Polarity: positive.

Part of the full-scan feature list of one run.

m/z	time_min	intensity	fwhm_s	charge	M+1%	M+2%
163.062	0.94	9.6e1	2	-	-	-
707.217	0.94	7.5e1	3	-	-	-
476.171	0.94	6.8e1	6	-	-	-
1407.425	0.94	6.7e1	2	-	-	-
783.216	0.94	5.9e1	3	-	-	-
133.062	0.94	5.7e1	5	-	-	-
712.704	0.94	4.6e1	3	-	-	-
348.075	0.95	4.6e2	3	-	-	-
276.121	0.95	4.2e2	4	-	-	-
365.109	0.95	3.4e2	4	-	-	-
145.052	0.95	1.4e2	2	-	-	-
576.101	0.95	8.6e1	4	1	32	-
489.196	0.95	7.9e1	3	-	-	-
514.135	0.95	7.4e1	2	-	-	-
541.138	0.95	6.8e1	3	1	46	-
475.179	0.95	6.5e1	3	-	-	-
664.123	0.95	5.5e1	4	-	-	-
690.189	0.95	4.4e1	2	-	-	-
414.053	0.95	4.2e1	4	-	-	-
161.091	0.95	3.9e1	6	-	-	-
723.199	0.96	2.6e2	3	1	30	17
738.159	0.96	1.6e2	4	1	45	-
396.041	0.96	8.0e1	6	1	32	-
558.092	0.96	7.7e1	3	-	-	-
384.086	0.96	6.8e1	4	-	-	-
837.144	0.96	3.7e1	4	-	-	-
837.128	0.96	3.7e1	4	-	-	-
460.204	1.00	6.2e1	3	-	-	-
118.088	1.01	7.3e1	4	-	-	-
277.973	1.12	6.0e1	6	-	-	-
276.122	1.16	5.4e1	5	-	-	-
118.087	1.29	1.1e2	3	-	-	-
348.073	1.30	4.6e2	4	1	15	-
277.040	1.30	6.5e1	2	1	9	-
185.011	1.34	4.3e1	6	-	-	-
169.017	1.36	5.2e1	3	-	-	-
150.060	1.43	9.2e1	6	-	-	-
133.032	1.43	5.3e1	5	1	13	-
242.994	1.46	8.6e1	5	-	-	-
113.024	1.47	6.0e1	3	-	-	-
143.038	1.47	6.0e1	3	-	-	-
169.015	1.48	1.7e2	4	-	-	-
222.058	1.48	6.4e1	4	-	-	-
405.989	1.48	5.6e1	3	-	-	-
462.979	1.48	5.2e1	5	-	-	-
125.025	1.48	3.8e1	5	-	-	-
337.091	1.49	1.3e2	3	-	-	-
393.985	1.50	2.1e2	3	-	-	-
438.984	1.50	1.8e2	3	-	-	-
437.976	1.50	1.8e2	3	-	-	-
129.019	1.50	1.7e2	4	-	-	-
139.005	1.50	1.4e2	3	-	-	-
111.009	1.50	5.2e1	2	-	-	-
129.022	1.51	1.6e2	6	-	-	-
157.019	1.51	4.1e1	5	-	-	-
130.053	1.59	3.8e1	6	-	-	-
123.045	1.65	1.6e2	8	-	-	-
165.056	1.69	1.6e2	8	-	-	-
322.088	1.75	5.2e1	11	-	-	-
158.964	1.76	6.2e1	18	-	-	-
141.961	1.80	6.6e1	30	-	-	-
332.139	1.83	7.7e1	3	-	-	-
113.036	1.84	6.2e1	4	-	-	-
158.963	1.84	4.7e1	3	-	-	-
182.081	1.87	4.7e2	3	1	14	-
165.055	1.87	3.3e2	3	-	-	-
136.077	1.87	1.8e2	3	1	9	-
307.084	1.88	2.2e2	4	2	27	-
613.163	1.88	1.3e2	3	-	-	-
123.046	1.88	7.0e1	4	-	-	-
147.048	1.88	6.5e1	4	-	-	-
308.087	1.88	4.9e1	4	-	-	-
101.025	1.89	1.0e2	3	-	-	-
132.102	1.96	2.7e2	3	1	7	-
268.102	1.98	9.3e2	2	-	-	-
269.114	1.98	1.6e2	3	-	-	-
136.064	1.98	1.3e2	3	-	-	-
130.971	2.01	3.7e1	11	-	-	-
132.101	2.05	4.3e2	3	-	-	-
152.059	2.05	6.8e1	3	-	-	-
141.960	2.13	4.9e1	6	-	-	-
141.964	2.16	5.1e1	5	-	-	-
261.151	2.19	3.9e1	4	-	-	-
113.967	2.22	4.5e1	27	-	-	-
158.965	2.36	7.9e1	37	-	-	-
141.961	2.40	5.4e1	25	-	-	-
128.953	2.49	4.5e1	36	-	-	-
166.083	2.55	5.9e2	2	-	-	-
120.079	2.55	4.9e2	3	1	12	-
167.093	2.55	1.0e2	4	-	-	-
384.122	2.64	6.1e1	3	-	-	-
141.960	2.66	4.4e1	13	-	-	-
220.120	2.71	1.9e2	3	-	-	-
158.964	2.74	8.3e1	20	-	-	-
219.054	2.78	4.7e1	4	-	-	-
113.966	2.82	5.2e1	24	-	-	-
475.188	2.92	3.9e1	3	-	-	-
319.135	2.93	3.7e1	4	-	-	-
141.963	2.93	4.5e1	11	-	-	-
113.965	2.97	5.0e1	8	-	-	-
128.955	3.03	4.3e1	36	-	-	-
501.127	3.06	4.1e1	4	-	-	-
113.967	3.07	5.2e1	37	-	-	-
113.964	3.10	4.3e1	5	-	-	-
141.963	3.10	4.1e1	7	-	-	-
130.969	3.12	5.2e1	88	-	-	-
205.100	3.19	1.7e2	4	-	-	-
188.071	3.20	4.0e2	3	-	-	-
128.954	3.34	3.8e1	11	-	-	-
231.171	3.35	6.9e1	3	-	-	-
141.963	3.42	5.6e1	16	-	-	-
128.957	3.49	3.8e1	4	-	-	-
113.965	3.52	4.3e1	9	-	-	-
141.961	3.57	3.6e1	10	-	-	-
128.953	3.59	3.9e1	21	-	-	-
581.152	3.59	2.4e3	3	1	31	8
580.149	3.60	5.9e1	4	-	-	-
613.146	3.60	4.0e1	5	-	-	-
113.968	3.65	5.6e1	19	-	-	-
141.964	3.73	3.6e1	4	-	-	-
158.964	3.76	9.2e1	81	-	-	-
583.165	3.80	2.2e2	4	-	-	-
580.143	3.81	3.9e1	5	-	-	-
634.063	3.85	5.0e1	3	-	-	-
581.151	3.86	2.6e3	3	1	27	8
563.143	3.86	4.5e1	4	-	-	-
579.146	3.86	4.1e1	6	-	-	-
565.156	3.88	2.6e3	3	1	31	8
611.156	3.92	5.8e3	3	-	-	-
612.170	3.92	1.8e3	3	1	27	-
449.110	3.92	1.4e2	4	-	-	-
643.156	3.92	1.0e2	3	1	27	-
664.079	3.92	1.5e2	3	-	-	-
610.159	3.92	1.2e2	4	-	-	-
665.085	3.92	1.2e2	4	-	-	-
1274.234	3.92	7.7e1	2	-	-	-
609.155	3.92	5.2e1	4	-	-	-
1222.318	3.92	4.2e1	3	-	-	-
130.967	3.95	4.1e1	5	-	-	-
595.170	3.99	1.1e2	4	-	-	-
581.165	3.99	5.0e1	5	-	-	-
337.058	4.00	5.5e2	5	-	-	-
338.066	4.00	1.1e2	2	-	-	-
130.970	4.02	5.4e1	6	-	-	-
565.156	4.06	2.0e3	3	1	30	7
339.071	4.08	1.0e3	3	-	-	-
340.081	4.08	2.2e2	3	-	-	-
727.209	4.08	6.0e1	4	-	-	-
731.053	4.08	3.7e1	2	-	-	-
449.110	4.11	1.2e3	3	1	24	-
773.199	4.14	5.1e1	4	-	-	-
565.155	4.15	3.6e3	4	1	30	-
618.076	4.15	4.9e1	3	-	-	-
619.093	4.15	3.9e1	5	-	-	-
547.148	4.16	1.1e2	4	1	31	-
568.164	4.16	7.9e1	2	-	-	-
664.078	4.16	5.0e1	3	-	-	-
128.954	4.21	4.2e1	17	-	-	-
236.185	4.25	3.1e2	4	-	-	-
648.081	4.27	1.6e2	5	-	-	-
596.174	4.28	2.3e3	4	1	23	6
434.117	4.28	5.8e1	3	-	-	-
1244.273	4.28	4.1e1	3	-	-	-
529.039	4.28	3.8e1	4	-	-	-
649.092	4.29	1.4e2	4	1	32	-
338.096	4.31	5.9e1	3	-	-	-
338.088	4.32	7.3e1	4	-	-	-
480.229	4.34	2.5e2	3	-	-	-
128.957	4.34	4.8e1	10	-	-	-
141.962	4.34	3.9e1	25	-	-	-
130.969	4.36	4.9e1	20	-	-	-
757.204	4.38	3.1e3	3	1	36	10
625.175	4.41	5.5e3	3	1	32	-
787.213	4.41	2.1e3	3	1	41	13
482.246	4.41	1.8e2	3	-	-	-
463.127	4.41	8.3e1	2	-	-	-
678.095	4.42	1.2e2	4	1	64	-
480.226	4.47	2.0e2	3	-	-	-
141.967	4.47	4.0e1	4	-	-	-
482.248	4.49	9.7e1	3	-	-	-
482.241	4.50	9.2e1	3	-	-	-
128.956	4.51	4.2e1	3	-	-	-
683.151	4.52	4.0e2	3	1	38	-
595.175	4.53	8.4e1	7	-	-	-
433.118	4.55	2.4e2	3	1	27	-
757.211	4.57	6.9e1	5	1	38	-
186.960	4.57	3.7e1	3	-	-	-
757.201	4.58	6.7e1	3	-	-	-
339.081	4.63	6.9e1	4	-	-	-
595.179	4.63	4.0e1	3	-	-	-
503.200	4.64	1.7e2	3	-	-	-
341.146	4.64	6.2e1	3	-	-	-
520.200	4.65	6.0e1	4	-	-	-
128.952	4.65	4.6e1	12	-	-	-
504.197	4.65	4.6e1	3	1	48	-
358.152	4.65	3.9e1	4	-	-	-
757.205	4.66	1.8e2	3	1	43	-
787.213	4.67	6.7e1	3	-	-	-
147.047	4.68	1.1e2	3	-	-	-
463.128	4.71	1.8e2	3	1	22	-
449.113	4.73	1.4e2	5	-	-	-
141.962	4.76	4.7e1	20	-	-	-
128.955	4.78	4.6e1	7	-	-	-
111.021	4.78	4.6e1	28	-	-	-
147.048	4.83	5.3e1	3	-	-	-
801.230	4.85	2.4e3	3	1	40	-
741.209	4.85	2.6e3	3	1	36	11
744.227	4.85	7.8e1	2	-	-	-
331.088	4.86	2.2e2	3	-	-	-
493.139	4.86	2.2e2	2	1	28	-
177.059	4.86	4.4e1	5	-	-	-
771.219	4.87	5.4e3	3	1	34	10
825.133	4.87	8.3e1	4	1	45	26
824.139	4.87	6.6e1	4	-	-	-
130.970	4.92	5.6e1	12	-	-	-
186.961	4.92	4.0e1	3	-	-	-
182.190	4.97	6.3e1	2	-	-	-
113.969	4.99	5.3e1	7	-	-	-
639.198	5.03	4.9e2	4	1	29	9
128.957	5.03	4.7e1	11	-	-	-
111.020	5.04	3.8e1	15	-	-	-
577.161	5.09	1.4e2	4	-	-	-
130.967	5.10	5.5e1	3	-	-	-
741.211	5.12	3.1e2	4	1	37	-
625.180	5.12	1.0e2	3	1	35	-
771.216	5.16	2.0e2	4	1	50	-
128.955	5.17	5.5e1	11	-	-	-
353.092	5.23	9.5e1	3	-	-	-
353.095	5.23	1.1e2	5	-	-	-
859.199	5.25	1.6e2	3	1	44	-
331.086	5.29	6.0e1	3	-	-	-
493.131	5.29	2.9e3	4	-	-	-
494.141	5.29	8.4e2	4	1	25	4
985.270	5.29	3.5e2	3	-	-	-
1038.187	5.29	6.9e1	4	-	-	-
829.198	5.29	6.6e1	3	-	-	-
987.274	5.29	6.0e1	3	-	-	-
463.130	5.32	1.5e2	4	1	33	9
128.953	5.35	4.5e1	4	-	-	-
141.962	5.37	4.5e1	5	-	-	-
113.966	5.38	6.5e1	29	-	-	-
128.955	5.44	5.4e1	27	-	-	-
832.251	5.51	4.4e1	6	-	-	-
493.141	5.51	1.7e2	5	1	29	-
689.215	5.52	2.5e2	5	1	39	-
186.961	5.54	4.7e1	18	-	-	-
141.964	5.56	4.9e1	10	-	-	-
113.968	5.60	6.1e1	11	-	-	-
111.021	5.61	6.5e1	50	-	-	-
719.230	5.63	4.2e1	3	-	-	-
801.231	5.67	9.1e1	3	-	-	-
802.217	5.67	4.0e1	4	-	-	-
130.970	5.67	6.1e1	50	-	-	-
689.212	5.71	2.8e2	4	1	34	-
186.959	5.77	4.3e1	10	-	-	-
141.961	5.80	4.2e1	13	-	-	-
113.965	5.84	5.5e1	22	-	-	-
141.963	5.94	6.0e1	8	-	-	-
186.962	6.00	4.7e1	9	-	-	-
186.959	6.08	4.8e1	10	-	-	-
689.208	6.11	4.8e1	7	-	-	-
141.962	6.17	5.0e1	15	-	-	-
141.965	6.27	5.6e1	11	-	-	-
130.971	6.33	5.8e1	6	-	-	-
186.961	6.33	4.5e1	7	-	-	-
113.967	6.38	6.8e1	69	-	-	-
130.968	6.44	6.1e1	9	-	-	-
186.961	6.60	4.8e1	18	-	-	-
113.965	6.65	6.2e1	5	-	-	-
128.956	6.65	5.8e1	50	-	-	-
112.015	6.68	3.7e1	3	-	-	-
128.955	6.75	5.8e1	9	-	-	-
128.955	6.93	5.6e1	8	-	-	-
130.970	7.04	7.4e1	86	-	-	-
331.088	7.05	1.4e2	7	1	19	-
141.963	7.06	5.2e1	3	-	-	-
527.165	7.08	8.7e1	6	-	-	-
364.140	7.12	8.0e1	9	-	-	-
351.219	7.13	4.4e1	6	-	-	-
710.389	7.13	4.1e1	5	-	-	-
275.204	7.14	1.9e2	5	-	-	-
293.216	7.15	9.9e1	7	1	23	-
383.165	7.15	3.8e1	5	-	-	-
141.962	7.26	5.2e1	3	-	-	-
141.962	7.34	6.8e1	3	-	-	-
141.965	7.37	6.5e1	3	-	-	-
112.018	7.40	3.9e1	26	-	-	-
113.967	7.41	6.8e1	34	-	-	-
128.958	7.42	6.3e1	4	1	10	-
141.962	7.42	5.1e1	10	-	-	-
128.953	7.50	4.8e1	9	-	-	-
366.159	7.54	4.5e1	5	-	-	-
295.233	7.56	1.1e2	7	-	-	-
353.235	7.56	4.7e1	9	-	-	-
195.141	7.57	8.2e1	8	-	-	-
277.221	7.57	7.1e1	7	-	-	-
128.956	7.59	5.4e1	5	-	-	-
186.960	7.59	4.9e1	5	-	-	-
238.070	7.64	4.5e1	5	-	-	-
112.017	7.64	3.8e1	5	-	-	-
161.136	7.65	5.9e1	8	-	-	-
279.099	7.67	3.9e1	7	-	-	-
128.954	7.75	6.4e1	70	-	-	-
186.963	7.75	5.0e1	12	1	18	-
158.964	7.94	1.6e2	187	-	-	-
549.315	7.94	5.5e1	9	-	-	-
158.963	8.05	1.4e2	7	1	11	-
130.969	8.10	6.9e1	110	-	-	-
112.018	8.13	4.2e1	19	-	-	-
113.967	8.22	7.0e1	49	-	-	-
141.962	8.26	5.9e1	50	-	-	-
186.963	8.26	5.9e1	11	-	-	-
186.958	8.27	5.0e1	4	-	-	-
186.964	8.43	5.3e1	3	-	-	-
186.959	8.45	5.9e1	5	-	-	-
158.964	8.53	1.5e2	76	-	-	-
113.967	8.57	6.6e1	39	-	-	-
186.961	8.67	5.8e1	34	-	-	-
128.956	8.94	5.4e1	10	-	-	-
409.170	9.00	6.3e1	5	-	-	-
387.184	9.01	3.5e2	20	1	31	-
105.072	9.01	5.4e1	12	1	11	-
418.232	9.03	9.9e1	4	-	-	-
432.241	9.03	7.6e1	7	-	-	-
128.955	9.07	5.1e1	22	-	-	-
418.227	9.07	8.8e1	16	-	-	-
432.246	9.07	8.1e1	16	-	-	-
141.961	9.07	6.1e1	5	-	-	-
113.967	9.09	6.9e1	114	-	-	-
388.185	9.17	6.3e1	10	-	-	-
432.238	9.27	5.0e1	4	-	-	-
186.960	9.31	5.8e1	14	-	-	-
141.961	9.39	6.0e1	14	-	-	-
128.955	9.50	4.8e1	7	-	-	-
186.960	9.53	5.5e1	3	-	-	-
130.972	9.56	4.6e1	4	-	-	-
158.964	9.63	1.4e2	20	-	-	-
128.954	9.73	5.5e1	39	-	-	-
158.964	9.78	1.3e2	43	-	-	-
186.962	9.85	5.3e1	20	-	-	-
141.960	10.00	5.5e1	8	-	-	-
113.968	10.02	5.9e1	5	1	16	-
141.966	10.03	5.2e1	4	-	-	-
186.960	10.04	5.2e1	6	-	-	-
130.972	10.10	4.4e1	5	-	-	-
130.968	10.22	3.9e1	9	-	-	-
186.961	10.31	5.1e1	18	-	-	-
353.277	10.45	7.2e1	8	-	-	-
128.955	10.46	4.2e1	14	-	-	-
141.960	10.48	5.2e1	8	-	-	-
158.964	10.51	1.0e2	41	-	-	-
141.965	10.52	5.3e1	7	-	-	-
476.284	10.54	5.5e1	8	-	-	-
518.330	10.60	2.0e2	14	1	32	-
476.284	10.65	4.1e1	3	-	-	-
141.963	10.68	5.5e1	4	-	-	-
130.970	10.71	4.6e1	26	-	-	-
186.965	10.72	4.7e1	5	-	-	-
100.510	10.76	3.9e1	26	-	-	-
128.953	10.78	4.1e1	9	-	-	-
277.221	10.83	9.0e1	9	-	-	-
141.961	10.88	5.7e1	12	-	-	-
113.965	10.89	5.2e1	5	-	-	-
139.991	10.94	4.4e1	15	-	-	-
333.246	10.97	7.7e1	15	-	-	-
277.218	10.97	6.4e1	5	-	-	-
113.966	11.01	5.6e1	16	-	-	-
186.962	11.01	4.0e1	4	-	-	-
277.222	11.02	6.7e1	4	-	-	-
128.951	11.08	3.7e1	3	-	-	-
478.300	11.10	7.3e1	13	-	-	-
277.220	11.10	6.3e1	7	-	-	-
186.958	11.11	3.7e1	4	-	-	-
139.988	11.12	3.6e1	8	-	-	-
158.964	11.15	9.6e1	33	1	10	-
521.345	11.15	7.6e1	7	-	-	-
141.964	11.25	5.6e1	6	-	-	-
522.293	11.26	3.7e1	4	-	-	-
113.967	11.28	4.6e1	19	-	-	-
469.247	11.29	3.8e1	4	-	-	-
333.248	11.31	8.0e1	6	-	-	-
487.253	11.31	6.1e1	8	-	-	-
478.298	11.35	1.8e2	12	-	-	-
141.963	11.37	5.9e1	5	-	-	-
110.019	11.37	4.5e1	78	-	-	-
139.992	11.39	3.9e1	19	-	-	-
520.344	11.40	4.7e2	11	1	30	-
479.301	11.41	4.6e1	3	-	-	-
141.964	11.45	4.8e1	3	-	-	-
487.254	11.45	4.6e1	4	-	-	-
158.967	11.47	6.5e1	3	-	-	-
353.275	11.48	5.2e1	7	-	-	-
158.963	11.54	7.0e1	9	-	-	-
139.990	11.56	4.6e1	17	-	-	-
487.249	11.58	4.7e1	9	-	-	-
113.969	11.61	4.2e1	2	-	-	-
478.294	11.65	9.0e1	3	-	-	-
279.239	11.65	3.7e1	15	-	-	-
113.965	11.67	4.4e1	3	1	14	-
158.967	11.68	6.4e1	5	-	-	-
